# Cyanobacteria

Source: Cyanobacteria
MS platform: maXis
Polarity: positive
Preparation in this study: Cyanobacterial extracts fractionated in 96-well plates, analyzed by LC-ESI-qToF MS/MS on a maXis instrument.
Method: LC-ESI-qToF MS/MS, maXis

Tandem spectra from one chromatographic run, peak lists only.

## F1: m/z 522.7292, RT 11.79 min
- 519.687 = 12
- 520.681 = 100

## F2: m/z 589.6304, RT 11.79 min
- 93.120 = 15
- 105.119 = 14
- 115.109 = 15
- 131.142 = 13
- 133.161 = 28
- 135.177 = 18
- 146.170 = 17
- 147.184 = 15
- 161.205 = 17
- 172.195 = 14
- 175.228 = 16
- 207.203 = 15
- 208.247 = 16
- 241.304 = 15
- 257.317 = 13
- 259.328 = 67
- 263.287 = 21
- 282.060 = 16
- 288.326 = 14
- 309.351 = 15
- 333.397 = 80
- 363.421 = 37
- 373.188 = 18
- 465.731 = 14
- 473.525 = 14
- 475.474 = 13
- 499.681 = 15
- 519.677 = 18
- 520.684 = 31
- 529.666 = 18
- 570.857 = 14
- 571.742 = 22
- 586.736 = 17
- 587.694 = 44
- 587.727 = 100
- 587.904 = 13

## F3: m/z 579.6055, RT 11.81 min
- 135.181 = 25
- 150.159 = 23
- 153.130 = 26
- 158.172 = 24
- 159.039 = 25
- 181.162 = 23
- 251.273 = 22
- 262.272 = 22
- 267.224 = 30
- 273.276 = 26
- 287.303 = 21
- 293.337 = 24
- 300.276 = 26
- 310.128 = 22
- 315.190 = 22
- 321.381 = 22
- 348.393 = 28
- 353.382 = 21
- 363.112 = 27
- 370.416 = 22
- 463.268 = 26
- 485.590 = 23
- 519.655 = 21
- 523.540 = 25
- 537.784 = 21
- 552.893 = 25
- 563.679 = 25
- 563.743 = 25
- 575.715 = 21
- 576.634 = 23
- 576.715 = 27
- 576.744 = 34
- 577.632 = 23
- 577.721 = 100

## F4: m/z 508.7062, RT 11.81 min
- 139.132 = 72
- 152.141 = 81
- 229.201 = 57
- 266.307 = 59
- 328.140 = 59
- 332.903 = 61
- 343.383 = 57
- 356.180 = 78
- 371.340 = 57
- 413.790 = 59
- 416.260 = 62
- 434.759 = 65
- 441.512 = 71
- 442.509 = 96
- 469.561 = 70
- 472.012 = 61
- 501.168 = 62
- 503.488 = 62
- 505.681 = 81
- 505.729 = 71
- 506.670 = 100

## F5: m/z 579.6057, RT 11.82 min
- 146.170 = 24
- 163.150 = 24
- 177.207 = 28
- 181.167 = 29
- 201.186 = 27
- 211.190 = 26
- 227.054 = 30
- 247.212 = 26
- 251.279 = 25
- 265.267 = 26
- 299.183 = 23
- 300.341 = 24
- 324.375 = 32
- 373.434 = 24
- 393.446 = 23
- 447.090 = 28
- 449.540 = 24
- 485.721 = 26
- 531.652 = 26
- 533.664 = 22
- 539.632 = 23
- 576.734 = 27
- 576.810 = 45
- 576.885 = 22
- 577.714 = 100
- 577.803 = 30

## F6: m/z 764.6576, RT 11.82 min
- 185.182 = 17
- 213.881 = 17
- 227.055 = 26
- 247.245 = 21
- 253.214 = 18
- 263.210 = 19
- 279.258 = 18
- 300.217 = 18
- 307.325 = 18
- 317.360 = 19
- 357.368 = 18
- 381.416 = 20
- 387.366 = 34
- 431.519 = 23
- 435.502 = 18
- 437.524 = 18
- 450.460 = 19
- 470.455 = 18
- 511.579 = 18
- 519.605 = 18
- 522.880 = 18
- 546.647 = 20
- 550.638 = 21
- 572.666 = 20
- 584.768 = 18
- 629.773 = 100
- 630.779 = 23
- 631.789 = 18
- 652.673 = 24
- 700.761 = 20
- 719.803 = 22
- 736.823 = 19
- 761.898 = 36
- 762.524 = 19
- 762.798 = 18
- 762.879 = 36

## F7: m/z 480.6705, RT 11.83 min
- 147.153 = 85
- 251.279 = 55
- 251.304 = 59
- 288.340 = 88
- 294.016 = 50
- 310.012 = 51
- 323.253 = 54
- 341.773 = 47
- 342.008 = 58
- 350.797 = 68
- 356.427 = 47
- 358.215 = 58
- 394.264 = 47
- 441.509 = 100
- 442.510 = 49
- 443.527 = 54
- 445.501 = 57
- 464.666 = 81
- 478.573 = 51
- 478.654 = 65

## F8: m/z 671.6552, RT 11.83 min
- 149.167 = 34
- 189.131 = 35
- 219.239 = 30
- 227.055 = 31
- 241.257 = 29
- 244.297 = 28
- 273.279 = 28
- 295.295 = 42
- 317.268 = 32
- 333.356 = 100
- 337.389 = 29
- 341.350 = 31
- 359.380 = 30
- 394.481 = 29
- 409.504 = 38
- 417.464 = 40
- 459.516 = 32
- 464.533 = 32
- 504.614 = 31
- 513.616 = 30
- 519.627 = 34
- 521.478 = 40
- 544.684 = 30
- 545.640 = 38
- 554.729 = 35
- 583.682 = 34
- 585.684 = 35
- 601.739 = 32
- 607.737 = 29
- 609.774 = 29
- 651.764 = 41
- 668.778 = 29
- 668.823 = 32
- 669.801 = 78
- 669.854 = 50
- 669.904 = 29

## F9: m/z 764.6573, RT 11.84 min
- 146.186 = 8
- 147.127 = 6
- 214.243 = 6
- 227.058 = 7
- 265.299 = 6
- 278.275 = 6
- 328.805 = 6
- 338.759 = 8
- 341.252 = 6
- 342.411 = 6
- 363.101 = 8
- 383.400 = 6
- 431.118 = 7
- 432.137 = 6
- 432.432 = 6
- 461.449 = 8
- 481.848 = 6
- 499.139 = 8
- 507.666 = 6
- 524.909 = 5
- 552.866 = 6
- 571.697 = 9
- 625.156 = 7
- 627.763 = 8
- 628.753 = 12
- 629.776 = 100
- 630.776 = 30
- 695.810 = 6
- 716.801 = 7
- 727.345 = 7
- 735.497 = 6
- 760.881 = 8
- 760.974 = 6
- 761.860 = 15
- 761.899 = 21
- 762.895 = 19

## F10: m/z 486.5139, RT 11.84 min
- 111.005 = 100
- 119.146 = 80
- 146.190 = 85
- 163.151 = 89
- 227.061 = 69
- 234.221 = 76
- 257.277 = 71
- 327.654 = 71
- 344.736 = 75
- 366.752 = 67
- 395.270 = 73
- 442.512 = 47
- 483.365 = 69
- 483.572 = 65
- 483.792 = 78

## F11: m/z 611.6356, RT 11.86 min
- 109.115 = 23
- 120.146 = 24
- 131.149 = 33
- 147.161 = 22
- 153.120 = 22
- 179.169 = 23
- 188.071 = 25
- 212.222 = 30
- 230.237 = 23
- 231.200 = 24
- 251.283 = 24
- 270.260 = 25
- 283.342 = 34
- 287.257 = 39
- 299.315 = 25
- 321.391 = 23
- 324.293 = 23
- 343.322 = 29
- 347.306 = 23
- 355.387 = 26
- 360.394 = 26
- 361.434 = 26
- 397.489 = 41
- 458.487 = 26
- 536.710 = 24
- 569.652 = 77
- 570.656 = 52
- 579.592 = 28
- 587.662 = 23
- 592.760 = 24
- 608.770 = 24
- 608.838 = 22
- 609.506 = 23
- 609.765 = 100

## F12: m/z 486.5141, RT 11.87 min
- 148.116 = 80
- 159.038 = 75
- 161.157 = 61
- 208.160 = 74
- 210.207 = 61
- 217.026 = 56
- 229.110 = 74
- 239.258 = 77
- 277.349 = 64
- 301.277 = 74
- 315.710 = 82
- 353.368 = 62
- 406.020 = 72
- 429.527 = 59
- 434.789 = 89
- 443.513 = 80
- 454.027 = 95
- 473.476 = 72
- 483.427 = 59
- 483.475 = 72
- 483.689 = 59
- 484.586 = 100
